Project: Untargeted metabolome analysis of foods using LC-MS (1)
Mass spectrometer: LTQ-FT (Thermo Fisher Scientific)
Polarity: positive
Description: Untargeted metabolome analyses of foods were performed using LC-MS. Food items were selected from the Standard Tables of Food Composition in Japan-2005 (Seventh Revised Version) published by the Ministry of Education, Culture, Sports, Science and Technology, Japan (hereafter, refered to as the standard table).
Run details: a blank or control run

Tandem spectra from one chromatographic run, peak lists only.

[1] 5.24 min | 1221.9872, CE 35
mass=747.3898;height=77|mass=767.0879;height=67|mass=778.3401;height=51|mass=828.0943;height=37|mass=877.9801;height=114|mass=879.1443;height=148|mass=890.1583;height=186|mass=970.0583;height=53|mass=978.1293;height=526|mass=979.0835;height=91|mass=990.0428;height=592|mass=991.0193;height=85|mass=1002.6431;height=69|mass=1070.0262;height=92|mass=1090.0273;height=999|mass=1091.2314;height=110

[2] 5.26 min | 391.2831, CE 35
mass=149.0250;height=999|mass=150.0164;height=475|mass=166.9130;height=616|mass=167.9836;height=149|mass=221.2581;height=66|mass=260.7790;height=99|mass=261.8839;height=67|mass=266.3319;height=64|mass=274.0982;height=76|mass=280.2822;height=188|mass=339.3763;height=67|mass=345.7919;height=55|mass=352.2738;height=63|mass=356.3608;height=58

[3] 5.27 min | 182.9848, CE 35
mass=141.9181;height=999

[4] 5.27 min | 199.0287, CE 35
mass=70.9831;height=50|mass=83.0448;height=110|mass=94.9173;height=48|mass=97.0717;height=40|mass=106.8876;height=65|mass=110.9352;height=112|mass=114.0022;height=31|mass=120.9369;height=60|mass=124.8945;height=41|mass=157.9308;height=999|mass=171.0659;height=39|mass=181.1310;height=127

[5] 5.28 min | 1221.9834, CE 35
mass=758.5292;height=56|mass=766.1526;height=50|mass=767.3920;height=45|mass=778.0986;height=61|mass=779.1588;height=40|mass=866.3101;height=56|mass=868.2961;height=47|mass=878.1699;height=150|mass=890.2616;height=148|mass=978.0197;height=190|mass=979.0031;height=69|mass=990.0867;height=413|mass=991.3873;height=55|mass=1090.0977;height=999|mass=1091.0060;height=210|mass=1221.9913;height=711

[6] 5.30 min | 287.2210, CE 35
mass=125.1624;height=37|mass=142.0392;height=34|mass=160.9683;height=70|mass=163.1512;height=31|mass=174.8971;height=36|mass=183.1736;height=37|mass=187.0386;height=52|mass=199.0923;height=338|mass=206.9143;height=136|mass=219.2037;height=70|mass=230.9560;height=92|mass=240.9748;height=31|mass=243.9138;height=33|mass=245.2682;height=93|mass=245.9647;height=59|mass=246.9139;height=66|mass=248.9210;height=37|mass=251.1812;height=105|mass=259.3120;height=317|mass=269.2550;height=999

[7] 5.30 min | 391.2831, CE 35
mass=149.1628;height=999|mass=166.8738;height=443|mass=261.9174;height=192|mass=278.8358;height=360|mass=280.0831;height=370|mass=349.3512;height=533|mass=374.7562;height=301

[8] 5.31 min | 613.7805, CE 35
mass=280.9397;height=351|mass=315.8808;height=124|mass=355.1832;height=147|mass=523.6172;height=266|mass=541.0648;height=334|mass=570.6951;height=368|mass=572.9169;height=243|mass=575.4651;height=137|mass=577.5598;height=150|mass=583.7209;height=564|mass=586.2256;height=999|mass=589.2183;height=159|mass=595.1259;height=223|mass=598.2345;height=867

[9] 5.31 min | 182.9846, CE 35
mass=141.8474;height=999

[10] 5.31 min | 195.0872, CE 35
mass=133.0826;height=106|mass=138.0211;height=999|mass=150.9866;height=41|mass=177.0876;height=99

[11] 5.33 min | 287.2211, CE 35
mass=158.9985;height=223|mass=161.1552;height=223|mass=170.9711;height=287|mass=181.1368;height=64|mass=189.0526;height=107|mass=202.9430;height=243|mass=217.2161;height=392|mass=223.1535;height=137|mass=224.9568;height=70|mass=229.2461;height=64|mass=251.8580;height=310|mass=259.3004;height=127|mass=269.2344;height=999|mass=270.2471;height=104

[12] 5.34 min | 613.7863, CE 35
mass=357.9742;height=234|mass=391.2570;height=999
